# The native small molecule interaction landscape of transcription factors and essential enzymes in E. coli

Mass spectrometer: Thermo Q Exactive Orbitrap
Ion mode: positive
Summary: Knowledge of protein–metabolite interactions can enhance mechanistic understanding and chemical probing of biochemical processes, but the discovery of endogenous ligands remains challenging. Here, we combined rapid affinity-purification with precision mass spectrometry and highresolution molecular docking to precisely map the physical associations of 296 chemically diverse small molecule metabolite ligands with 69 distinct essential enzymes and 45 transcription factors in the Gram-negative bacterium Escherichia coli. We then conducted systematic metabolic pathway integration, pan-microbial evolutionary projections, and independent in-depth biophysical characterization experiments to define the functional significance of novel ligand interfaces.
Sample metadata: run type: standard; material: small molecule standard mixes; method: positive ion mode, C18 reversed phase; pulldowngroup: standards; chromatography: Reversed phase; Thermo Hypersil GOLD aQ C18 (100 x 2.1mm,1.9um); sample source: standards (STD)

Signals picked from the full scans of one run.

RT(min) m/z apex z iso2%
2.23 196.085 2.8e5 - -
2.23 251.023 2.7e5 - -
2.23 297.051 2.7e5 - -
2.23 400.997 2.4e5 - -
2.23 458.954 2.3e5 - -
2.23 287.093 2.1e5 - -
2.23 424.971 1.8e5 - -
2.23 275.021 1.8e5 - -
2.23 403.034 1.6e5 - -
2.23 438.948 1.6e5 - -
2.23 283.062 1.6e5 - -
2.23 273.078 1.5e5 - -
2.23 269.033 1.5e5 - -
2.23 373.027 1.3e5 - -
2.23 326.031 1.3e5 - -
2.23 327.039 1.1e5 - -
2.23 274.036 1.0e5 - -
2.23 301.073 9.6e4 - -
2.23 415.013 9.3e4 - -
2.23 448.925 9.3e4 - -
2.23 279.040 9.2e4 - -
2.23 255.067 9.1e4 - -
2.23 518.957 9.0e4 - -
2.23 289.036 9.0e4 - -
2.23 267.018 8.6e4 - -
2.23 277.018 8.1e4 - -
2.23 302.994 8.0e4 - -
2.23 376.887 7.5e4 - -
2.23 306.870 7.3e4 - -
2.23 217.070 6.6e4 - -
2.23 250.993 6.2e4 - -
2.23 257.009 6.1e4 - -
2.23 412.948 5.7e4 - -
2.23 219.107 5.6e4 - -
2.23 291.034 5.2e4 - -
2.23 261.131 4.4e4 - -
2.23 467.747 3.9e4 - -
2.23 346.913 3.5e4 - -
2.23 358.863 3.4e4 - -
2.24 252.959 2.9e5 - -
2.24 363.028 9.2e4 - -
2.24 374.823 4.2e4 - -
2.24 278.928 3.4e4 - -
2.24 293.934 3.1e4 - -
2.24 200.952 2.9e4 - -
2.26 258.113 6.1e4 - -
2.26 266.878 5.7e4 - -
2.26 332.858 3.6e4 - -
2.26 352.914 2.9e4 - -
2.31 307.006 2.2e5 - -
2.31 402.900 2.1e5 - -
2.31 369.027 1.5e5 - -
2.31 277.042 1.5e5 - -
2.31 392.939 1.5e5 - -
2.31 352.957 1.1e5 - -
2.31 185.039 9.4e4 - -
2.31 327.202 7.2e4 - -
2.31 215.077 6.7e4 - -
2.31 431.853 6.5e4 - -
2.31 213.034 6.5e4 - -
2.31 344.228 6.2e4 - -
2.31 273.042 5.2e4 - -
2.31 392.915 4.9e4 - -
2.31 211.907 3.7e4 - -
2.31 284.267 3.2e4 - -
2.33 350.946 3.9e5 - -
2.33 217.065 3.6e5 - -
2.33 199.028 3.3e5 - -
2.33 249.055 3.1e5 - -
2.33 281.027 3.0e5 - -
2.33 245.031 2.9e5 - -
2.33 203.050 2.8e5 - -
2.33 196.990 2.6e5 - -
2.33 183.062 2.6e5 - -
2.33 346.951 2.5e5 - -
2.33 274.014 2.5e5 - -
2.33 360.931 2.5e5 - -
2.33 330.941 2.3e5 - -
2.33 235.049 2.0e5 - -
2.33 292.990 2.0e5 - -
2.33 420.910 2.0e5 - -
2.33 363.954 1.8e5 - -
2.33 335.001 1.7e5 - -
2.33 299.038 1.7e5 - -
2.33 281.064 1.6e5 - -
2.33 298.953 1.4e5 - -
2.33 260.035 1.4e5 - -
2.33 275.004 1.3e5 - -
2.33 344.958 1.3e5 - -
2.33 250.977 1.2e5 - -
2.33 380.952 1.2e5 - -
2.33 237.007 1.2e5 - -
2.33 432.861 9.8e4 - -
2.33 288.030 9.5e4 - -
2.33 362.996 9.2e4 - -
2.33 330.969 9.2e4 - -
2.33 295.043 8.9e4 - -
2.33 388.965 8.3e4 - -
2.33 436.954 8.1e4 - -
2.33 378.942 8.0e4 - -
2.33 275.058 7.6e4 - -
2.33 181.017 7.6e4 - -
2.33 377.970 7.4e4 - -
2.33 373.939 7.4e4 - -
2.33 232.014 6.9e4 - -
2.33 446.876 6.8e4 - -
2.33 444.883 6.8e4 - -
2.33 264.029 6.8e4 - -
2.33 259.011 6.2e4 - -
2.33 199.005 6.0e4 - -
2.33 201.061 5.5e4 - -
2.33 305.012 5.1e4 - -
2.33 290.160 4.7e4 - -
2.33 229.016 4.6e4 - -
2.33 242.996 4.1e4 - -
2.33 452.881 3.6e4 - -
2.33 322.952 3.3e4 - -
2.35 616.968 1.0e5 - -
2.35 240.102 8.7e4 - -
2.35 372.187 5.3e4 - -
2.35 254.925 3.3e4 - -
2.36 313.148 3.4e4 - -
2.38 218.085 3.7e5 - -
2.38 216.069 2.0e5 - -
2.38 405.024 1.7e5 - -
2.38 261.043 3.1e4 - -
2.40 217.032 2.5e5 - -
2.40 268.904 2.0e5 - -
2.40 678.292 1.8e5 2 -
2.40 705.252 1.4e5 2 -
2.40 179.030 1.1e5 - -
2.40 222.113 7.9e4 - -
2.40 321.208 7.3e4 - -
2.40 322.881 5.1e4 - -
2.40 332.858 3.2e4 - -
2.40 313.848 3.0e4 - -
2.42 270.859 4.4e4 - -
2.43 366.864 7.4e4 - -
2.43 363.827 5.4e4 - -
2.45 314.856 2.5e5 1 -
2.45 171.102 1.1e5 - -
2.45 169.046 9.1e4 - -
2.45 198.854 7.5e4 - -
2.45 192.102 4.7e4 - -
2.45 402.890 3.2e4 - -
2.45 422.840 3.1e4 - -
2.47 272.855 3.1e5 - -
2.47 388.255 9.6e4 - -
2.47 340.260 8.3e4 - -
2.47 441.298 5.8e4 - -
2.47 371.228 5.7e4 - -
2.47 350.819 5.3e4 - -
2.47 342.917 3.8e4 - -
2.47 196.883 3.7e4 - -
2.47 326.873 3.4e4 - -
2.47 413.267 3.1e4 - -
2.47 330.210 3.1e4 - -
2.49 274.852 9.8e4 - -
2.49 182.065 5.5e4 - -
2.49 153.091 4.2e4 - -
2.49 312.925 3.2e4 - -
2.50 416.213 9.5e4 - -
2.50 282.950 8.5e4 - -
2.50 502.755 4.0e4 - -
2.50 323.915 4.0e4 - -
2.52 272.184 9.5e4 - -
2.52 262.062 6.7e4 - -
2.52 380.829 4.7e4 - -
2.52 366.836 3.9e4 - -
2.52 346.912 3.8e4 - -
2.52 262.893 3.4e4 - -
2.52 300.909 3.3e4 - -
2.54 356.049 3.6e5 - -
2.54 384.043 3.4e5 - -
2.54 370.038 3.2e5 - -
2.54 400.008 2.7e5 - -
2.54 571.142 2.6e5 - -
2.54 469.940 2.6e5 - -
2.54 583.104 2.6e5 - -
2.54 321.994 2.4e5 - -
2.54 233.810 1.9e5 - -
2.54 409.002 1.8e5 - -
2.54 237.087 1.8e5 - -
2.54 488.000 1.7e5 - -
2.54 385.002 1.6e5 - -
2.54 465.929 1.6e5 - -
2.54 371.995 1.6e5 - -
2.54 210.936 8.9e4 - -
2.54 277.881 7.1e4 - -
2.54 329.996 6.7e4 - -
2.54 302.820 6.7e4 - -
2.54 151.035 6.0e4 - -
2.54 272.917 6.0e4 - -
2.54 306.031 5.6e4 - -
2.54 222.997 4.6e4 - -
2.54 330.793 4.3e4 - -
2.54 249.904 4.2e4 - -
2.54 384.846 3.6e4 - -
2.54 204.888 3.4e4 - -
2.54 225.132 3.3e4 - -
